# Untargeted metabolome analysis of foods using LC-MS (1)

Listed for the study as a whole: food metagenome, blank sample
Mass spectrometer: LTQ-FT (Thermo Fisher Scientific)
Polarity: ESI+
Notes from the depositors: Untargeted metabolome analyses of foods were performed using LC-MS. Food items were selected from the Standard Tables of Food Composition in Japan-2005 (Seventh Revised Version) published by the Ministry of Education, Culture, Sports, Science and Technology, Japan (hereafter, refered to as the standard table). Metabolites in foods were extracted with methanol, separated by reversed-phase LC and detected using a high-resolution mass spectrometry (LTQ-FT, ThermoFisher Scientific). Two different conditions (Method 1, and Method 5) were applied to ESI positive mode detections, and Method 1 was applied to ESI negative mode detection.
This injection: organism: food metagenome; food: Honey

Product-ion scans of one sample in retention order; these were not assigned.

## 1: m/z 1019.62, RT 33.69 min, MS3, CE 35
931.854 9
989.433 21
991.312 4
996.918 22
1001.660 18
1002.474 24
1003.318 34
1005.758 22
1007.508 100

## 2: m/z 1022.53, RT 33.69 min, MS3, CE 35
984.996 45
991.399 45
994.136 34
998.896 29
1002.897 63
1005.404 100
1007.396 91
1008.969 46

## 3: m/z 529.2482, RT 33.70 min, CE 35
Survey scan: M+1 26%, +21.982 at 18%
205.069 11
349.148 17
367.178 100
439.394 18
458.200 12
492.659 10
493.305 38
511.190 92
512.206 24
519.876 19

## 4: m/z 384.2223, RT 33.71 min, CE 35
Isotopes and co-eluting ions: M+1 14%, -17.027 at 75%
187.016 18
204.209 7
204.840 28
293.940 6
330.999 5
349.207 16
365.696 10
366.841 100
375.095 3

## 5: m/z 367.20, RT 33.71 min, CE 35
205.042 17
229.109 49
230.170 15
247.064 100
271.181 28
276.110 23
313.178 16
331.157 39
349.166 66
350.262 26

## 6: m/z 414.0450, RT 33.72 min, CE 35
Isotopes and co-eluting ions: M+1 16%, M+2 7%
187.004 3
188.111 3
294.059 18
324.028 100
366.078 4
372.357 6
378.170 5
396.271 21
405.241 11

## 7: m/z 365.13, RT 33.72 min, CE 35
229.142 4
247.122 12
329.148 21
347.134 100

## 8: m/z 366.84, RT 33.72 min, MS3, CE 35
205.946 16
246.284 11
280.345 58
286.282 13
304.429 34
306.124 21
331.076 8
338.245 10
348.257 100

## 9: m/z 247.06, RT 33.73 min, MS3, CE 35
144.054 22
201.191 3
202.146 6
219.118 6
229.134 100
230.089 16

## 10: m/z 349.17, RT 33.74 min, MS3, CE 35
173.020 15
186.979 9
202.124 34
229.096 19
276.151 9
303.213 6
313.313 11
314.147 6
331.220 100
332.132 23

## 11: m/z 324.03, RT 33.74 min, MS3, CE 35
185.760 8
233.924 55
240.091 8
247.266 7
258.104 4
269.485 4
270.144 22
288.000 100
306.011 23

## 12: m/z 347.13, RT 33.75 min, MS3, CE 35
172.109 5
215.087 17
229.109 6
274.150 5
283.265 8
285.153 4
301.211 12
311.200 21
329.146 100
330.275 10

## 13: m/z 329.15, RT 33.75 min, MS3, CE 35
215.111 100
228.178 20
229.028 22
254.221 12
256.074 38
269.259 15
283.292 37
285.161 11
301.186 27
311.200 91

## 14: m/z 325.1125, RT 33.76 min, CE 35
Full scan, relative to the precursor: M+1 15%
127.000 5
144.874 9
162.836 17
258.851 16
268.160 72
269.178 37
271.038 31
288.345 23
288.950 100
307.002 24

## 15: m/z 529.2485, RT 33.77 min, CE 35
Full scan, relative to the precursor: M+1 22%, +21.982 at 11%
204.945 9
345.992 14
364.341 10
367.207 100
391.240 8
441.258 10
469.152 10
492.804 9
511.228 52
512.306 12

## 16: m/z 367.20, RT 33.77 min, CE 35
188.101 11
205.055 18
229.086 59
247.074 100
271.116 26
276.138 21
331.165 39
332.231 11
349.138 83
350.232 26

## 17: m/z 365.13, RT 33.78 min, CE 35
229.208 3
247.013 12
271.089 3
329.123 18
347.098 100
347.971 3

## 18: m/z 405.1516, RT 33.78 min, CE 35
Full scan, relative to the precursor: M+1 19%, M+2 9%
243.087 31
285.167 13
312.798 18
315.032 17
385.114 100
386.401 16
387.154 93
389.672 15
395.232 11
395.927 13

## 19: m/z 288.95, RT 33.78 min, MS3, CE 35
127.094 18
136.959 15
146.852 12
150.911 28
171.097 15
186.975 23
211.154 17
244.095 26
253.008 44
271.135 100

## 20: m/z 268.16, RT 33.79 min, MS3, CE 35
212.033 100

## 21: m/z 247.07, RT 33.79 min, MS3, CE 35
144.021 20
200.980 4
202.094 12
219.132 3
229.067 100
230.130 16

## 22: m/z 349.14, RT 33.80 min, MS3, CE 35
202.031 24
229.098 33
249.093 6
270.955 8
283.200 9
302.993 6
313.313 13
321.077 7
331.125 100
332.291 15

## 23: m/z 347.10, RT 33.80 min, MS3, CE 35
215.033 18
229.141 8
270.169 5
274.225 9
283.183 10
285.254 6
301.130 15
311.119 18
329.130 100
330.164 12

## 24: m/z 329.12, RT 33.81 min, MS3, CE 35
143.936 9
214.080 12
215.111 100
254.075 12
256.131 10
265.209 10
269.220 13
283.217 31
285.208 10
311.186 63

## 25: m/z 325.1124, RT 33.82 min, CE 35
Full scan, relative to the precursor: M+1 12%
144.920 8
163.001 9
253.000 7
259.069 10
268.156 46
269.139 20
271.036 28
288.246 17
288.904 100
306.960 21

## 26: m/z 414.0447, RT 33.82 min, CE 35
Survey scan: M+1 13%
294.073 13
324.081 100
395.483 5
396.095 11

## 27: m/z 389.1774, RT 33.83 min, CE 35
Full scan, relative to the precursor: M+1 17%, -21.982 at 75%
227.114 100
228.183 4
299.102 29
329.353 17
371.275 12

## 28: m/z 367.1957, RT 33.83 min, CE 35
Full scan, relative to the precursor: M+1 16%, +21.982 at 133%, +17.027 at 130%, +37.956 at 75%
204.953 20
229.106 55
230.099 14
247.137 100
271.087 31
276.087 17
314.224 11
331.160 41
349.139 80
350.262 35

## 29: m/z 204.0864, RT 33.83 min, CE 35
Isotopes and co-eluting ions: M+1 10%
95.954 16
113.960 57
125.944 23
137.945 23
144.013 12
150.030 6
155.979 26
161.918 4
167.931 100
185.982 52

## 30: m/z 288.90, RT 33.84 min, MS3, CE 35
144.434 21
187.058 41
192.657 20
203.013 24
207.018 38
211.023 21
251.410 35
253.135 46
261.254 55
271.144 100

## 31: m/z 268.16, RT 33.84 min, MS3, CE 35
212.068 100
252.216 27

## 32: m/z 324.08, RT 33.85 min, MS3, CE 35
106.878 5
186.004 16
234.033 51
239.939 8
242.789 4
252.109 4
257.820 4
270.041 16
288.070 100
305.993 36

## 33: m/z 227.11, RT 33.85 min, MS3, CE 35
62.659 100
195.198 43

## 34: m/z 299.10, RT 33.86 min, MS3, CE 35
227.039 100
280.862 11
290.089 15

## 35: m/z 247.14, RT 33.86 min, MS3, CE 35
144.116 11
202.040 6
218.954 4
229.110 100
229.983 10

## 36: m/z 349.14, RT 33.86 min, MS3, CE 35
172.989 12
202.069 26
227.961 8
229.029 25
258.139 11
296.345 10
313.147 16
321.383 8
331.146 100
332.129 13

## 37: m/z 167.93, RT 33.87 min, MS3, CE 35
83.736 4
110.038 100
121.985 11
125.998 86
126.814 19
137.939 33
139.953 7
150.018 99

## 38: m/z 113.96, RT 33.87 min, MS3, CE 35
95.922 100

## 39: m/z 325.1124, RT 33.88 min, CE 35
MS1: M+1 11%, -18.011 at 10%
144.875 6
162.893 15
253.059 8
258.746 17
268.117 35
269.159 20
271.087 23
288.317 11
288.999 100
307.100 23

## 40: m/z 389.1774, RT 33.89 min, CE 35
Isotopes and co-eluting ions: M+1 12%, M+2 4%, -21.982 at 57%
227.089 100
228.198 3
269.276 6
299.177 30
329.193 19
371.216 20

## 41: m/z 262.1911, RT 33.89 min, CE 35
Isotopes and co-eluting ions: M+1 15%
151.036 31
175.135 12
176.100 8
189.079 13
190.198 67
191.156 13
203.122 7
217.143 100
218.256 13
244.117 6

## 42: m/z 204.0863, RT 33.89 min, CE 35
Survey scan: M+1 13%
95.944 14
113.905 57
125.953 23
126.925 3
138.010 27
143.930 10
149.991 7
155.996 21
167.935 100
185.974 46

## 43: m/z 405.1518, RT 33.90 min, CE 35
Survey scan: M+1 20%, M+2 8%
242.863 33
312.928 11
347.083 10
359.326 9
370.872 12
374.920 11
385.099 100
387.282 46
393.183 12
395.846 23

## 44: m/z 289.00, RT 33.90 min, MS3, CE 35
127.247 15
131.944 21
145.081 21
151.136 23
169.207 24
205.175 23
235.198 25
243.029 27
253.021 86
270.998 100

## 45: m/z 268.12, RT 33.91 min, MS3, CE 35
212.075 100
252.206 5

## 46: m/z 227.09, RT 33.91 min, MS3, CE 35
95.824 100

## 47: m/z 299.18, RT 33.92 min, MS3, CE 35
227.202 100
263.862 3
266.250 9
269.190 8
276.149 8
290.023 8

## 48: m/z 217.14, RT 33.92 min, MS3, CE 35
125.182 39
134.195 38
148.094 13
176.077 100
188.187 20
189.292 47
215.299 89

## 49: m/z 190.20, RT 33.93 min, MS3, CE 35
148.475 8
149.153 100
162.035 10
175.083 38

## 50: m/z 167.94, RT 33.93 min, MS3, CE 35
108.002 6
109.970 100
125.972 89
127.007 17
138.046 29
140.003 4
150.007 67

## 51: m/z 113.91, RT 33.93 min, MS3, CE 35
95.928 100

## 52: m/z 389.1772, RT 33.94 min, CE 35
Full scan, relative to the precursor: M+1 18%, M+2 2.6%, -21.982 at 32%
227.089 100
228.004 4
269.027 5
299.150 69
329.239 23
371.297 34

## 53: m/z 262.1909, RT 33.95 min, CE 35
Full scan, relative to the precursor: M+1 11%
149.087 10
151.004 33
175.097 11
177.175 12
189.042 14
190.152 80
191.183 18
217.214 100
218.237 18
244.182 18

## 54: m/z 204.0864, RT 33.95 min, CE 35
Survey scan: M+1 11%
95.919 11
113.996 63
125.946 22
137.942 26
143.988 10
144.991 4
149.873 9
155.929 21
167.898 100
185.987 35

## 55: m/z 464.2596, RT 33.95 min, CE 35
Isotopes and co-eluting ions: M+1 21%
302.244 6
380.247 100
392.212 4
410.283 27
428.004 4
445.657 15
446.279 86
447.330 10

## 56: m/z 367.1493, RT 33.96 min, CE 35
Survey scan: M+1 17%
229.104 24
230.134 56
247.180 66
248.184 79
271.103 19
272.167 42
277.210 20
332.228 55
350.101 100
351.296 45

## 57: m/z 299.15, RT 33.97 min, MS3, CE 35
227.182 100
268.051 7
281.289 3
289.710 6

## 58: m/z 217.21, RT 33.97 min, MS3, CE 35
133.978 43
148.924 20
161.169 12
175.209 100
176.243 31
189.122 43

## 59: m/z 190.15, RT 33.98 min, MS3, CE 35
149.002 100
161.818 24
175.312 33

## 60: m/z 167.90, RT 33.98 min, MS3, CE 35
96.014 7
98.800 7
110.006 95
124.198 11
125.904 100
127.017 20
137.987 26
150.003 89

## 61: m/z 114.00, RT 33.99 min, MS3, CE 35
95.966 100

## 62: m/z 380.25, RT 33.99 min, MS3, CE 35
235.254 22
263.102 100
309.219 4

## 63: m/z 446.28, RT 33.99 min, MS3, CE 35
284.070 4
285.313 5
314.080 5
329.227 17
353.110 5
380.238 100
388.737 7
410.210 26
428.203 18
429.145 15

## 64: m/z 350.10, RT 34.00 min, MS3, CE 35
128.079 8
174.230 12
202.250 8
203.136 20
230.039 17
247.310 8
272.217 18
303.960 11
314.280 23
332.242 100

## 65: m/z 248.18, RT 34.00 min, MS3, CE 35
144.015 3
145.051 12
203.265 4
230.066 100
231.077 10

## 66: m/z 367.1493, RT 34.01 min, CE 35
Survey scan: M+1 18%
205.061 19
229.110 54
230.087 11
247.048 100
271.071 36
276.137 20
313.164 14
331.189 43
349.144 55
350.167 35

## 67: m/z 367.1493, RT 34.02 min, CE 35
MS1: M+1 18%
229.139 28
230.126 60
247.102 50
248.053 100
272.237 44
277.179 34
332.100 58
333.164 18
350.170 79
351.230 38

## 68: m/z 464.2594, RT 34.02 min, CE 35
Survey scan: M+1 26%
284.191 6
311.103 4
329.318 5
380.292 93
392.310 3
410.370 31
427.982 5
446.111 100
447.197 7

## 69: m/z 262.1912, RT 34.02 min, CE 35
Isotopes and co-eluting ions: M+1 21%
151.092 22
175.181 17
177.132 18
190.195 75
200.178 6
217.115 100
232.114 11
234.128 25
244.249 15
260.256 6

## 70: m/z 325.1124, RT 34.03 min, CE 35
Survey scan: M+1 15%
146.849 12
150.027 12
245.257 9
259.794 9
272.099 19
288.822 15
289.992 100
291.356 11
308.118 38
317.262 10

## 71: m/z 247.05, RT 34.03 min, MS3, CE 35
144.010 17
201.066 8
202.105 6
219.123 3
229.074 100
230.072 13

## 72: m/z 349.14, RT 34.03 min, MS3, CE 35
172.814 10
202.095 43
229.181 24
254.043 7
271.195 14
276.250 4
295.424 6
321.363 6
331.247 100
332.150 8

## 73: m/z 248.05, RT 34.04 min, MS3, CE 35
145.090 9
202.112 3
203.207 7
219.969 5
230.171 100
231.106 22

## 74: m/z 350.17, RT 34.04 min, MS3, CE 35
202.039 10
203.049 17
229.319 12
230.207 7
254.968 5
266.009 7
284.121 5
314.179 17
332.172 100
333.219 22

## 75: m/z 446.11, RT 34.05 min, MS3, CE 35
156.980 3
293.008 24
329.101 4
375.895 4
380.271 100
391.332 5
392.347 4
410.361 48
428.271 30

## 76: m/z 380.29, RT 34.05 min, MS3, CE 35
235.247 25
263.102 100
362.205 5

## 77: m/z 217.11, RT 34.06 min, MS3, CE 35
175.097 53
176.280 100

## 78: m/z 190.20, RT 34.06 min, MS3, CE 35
82.073 15
148.933 100
175.030 35
187.013 8

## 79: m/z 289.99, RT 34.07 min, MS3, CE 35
144.971 84
166.003 31
226.180 24
236.360 100
253.810 88

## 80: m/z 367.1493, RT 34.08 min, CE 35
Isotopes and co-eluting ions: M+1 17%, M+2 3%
205.077 15
229.044 59
230.228 13
247.071 100
271.141 41
276.169 20
296.204 14
331.135 37
349.209 61
350.273 30

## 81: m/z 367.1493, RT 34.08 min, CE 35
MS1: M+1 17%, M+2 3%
229.102 28
230.078 65
247.203 39
248.162 100
272.185 31
277.237 32
314.140 27
332.185 61
350.176 95
351.242 34

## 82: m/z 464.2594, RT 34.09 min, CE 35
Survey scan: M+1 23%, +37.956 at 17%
284.294 4
302.165 4
329.039 4
380.245 100
392.247 8
410.371 36
428.136 5
446.134 98
447.183 16

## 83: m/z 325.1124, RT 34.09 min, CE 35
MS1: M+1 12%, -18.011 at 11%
236.128 14
259.823 12
268.164 14
269.285 71
270.270 11
272.071 20
288.912 10
289.879 100
308.070 38
316.774 19

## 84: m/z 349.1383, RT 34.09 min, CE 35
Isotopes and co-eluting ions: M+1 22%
210.114 8
276.281 4
331.171 100
340.264 13

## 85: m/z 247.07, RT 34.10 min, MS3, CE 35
144.033 16
202.102 3
229.099 100
230.140 17

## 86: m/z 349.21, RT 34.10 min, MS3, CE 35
144.279 7
172.897 10
202.157 38
229.119 60
258.242 18
286.185 8
303.314 8
321.274 7
331.240 100
332.161 11

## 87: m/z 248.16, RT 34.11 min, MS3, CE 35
145.089 12
202.121 5
202.984 10
230.098 100
231.026 6

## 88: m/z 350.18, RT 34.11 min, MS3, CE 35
156.134 7
172.939 10
174.132 11
202.308 12
203.083 7
230.275 11
306.263 9
315.257 8
332.167 100
333.160 14

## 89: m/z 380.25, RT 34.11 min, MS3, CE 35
235.107 28
263.123 100

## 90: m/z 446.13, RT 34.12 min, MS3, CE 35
184.845 6
228.962 6
285.378 7
303.095 14
329.272 20
374.273 9
380.249 100
386.916 11
410.369 73
428.165 36

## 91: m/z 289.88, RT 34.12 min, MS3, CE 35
211.486 100

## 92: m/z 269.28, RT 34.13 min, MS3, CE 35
149.833 24
197.869 14
212.965 100

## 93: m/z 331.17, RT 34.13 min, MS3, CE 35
168.798 15
194.110 13
194.962 15
214.972 29
243.230 26
257.224 29
258.252 14
285.198 100
313.331 27
322.286 17

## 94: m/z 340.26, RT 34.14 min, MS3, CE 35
322.282 20
331.272 100

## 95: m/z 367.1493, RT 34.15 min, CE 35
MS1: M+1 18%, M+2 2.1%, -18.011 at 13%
205.075 13
229.187 40
247.109 100
271.114 34
276.109 24
296.202 16
313.224 12
331.220 37
349.126 52
350.229 30

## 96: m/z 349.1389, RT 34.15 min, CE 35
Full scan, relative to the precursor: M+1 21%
210.145 8
257.987 5
276.166 6
331.169 100
340.235 8

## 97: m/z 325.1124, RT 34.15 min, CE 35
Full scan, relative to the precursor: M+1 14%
259.076 7
269.241 13
270.120 9
272.114 28
289.963 100
308.201 4
316.803 14

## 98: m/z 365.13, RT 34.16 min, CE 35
229.168 9
247.080 37
292.159 7
329.141 14
347.215 100

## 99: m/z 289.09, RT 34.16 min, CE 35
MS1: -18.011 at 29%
127.052 38
140.172 7
181.032 14
193.142 6
207.978 16
219.209 11
240.830 4
253.010 13
271.089 100
280.097 34

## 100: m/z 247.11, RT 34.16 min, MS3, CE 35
144.107 11
201.000 7
202.065 7
219.066 5
229.080 100
230.124 13
